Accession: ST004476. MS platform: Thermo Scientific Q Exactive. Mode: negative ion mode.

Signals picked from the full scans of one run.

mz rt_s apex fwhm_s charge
158.082 682 1.0e5 2 -
138.980 682 1.0e5 3 -
123.056 682 9.7e4 3 -
224.165 682 9.6e4 2 -
269.212 682 8.7e4 2 -
107.036 682 7.4e4 3 -
172.098 682 6.7e4 5 -
124.052 682 5.8e4 2 -
118.993 683 3.4e5 2 -
140.963 683 6.6e4 10 -
475.989 684 9.6e4 24 -
182.989 684 5.1e4 26 -
271.081 684 4.5e4 27 -
96.939 685 2.5e5 6 -
573.966 687 6.3e4 24 -
105.955 687 6.2e4 7 -
119.077 688 2.5e5 5 -
240.977 688 4.7e4 25 -
148.952 689 4.8e4 26 -
378.013 689 1.0e5 30 -
118.993 690 2.4e5 10 -
171.139 690 2.0e5 201 -
182.988 690 4.7e4 11 -
140.963 692 6.8e4 11 -
96.960 693 3.4e5 2 -
166.016 693 6.2e4 238 -
119.076 694 2.2e5 7 -
135.045 694 1.1e5 21 -
141.071 694 6.8e4 14 -
98.974 696 2.0e5 2 -
105.955 696 6.8e4 5 -
143.108 697 2.2e5 201 -
97.000 698 2.2e5 10 -
119.077 698 2.2e5 5 -
96.939 699 2.2e5 10 -
132.868 700 7.7e4 69 -
119.076 702 2.2e5 5 -
156.998 702 1.2e5 106 -
335.024 702 4.5e4 18 -
667.064 703 4.2e5 14 1
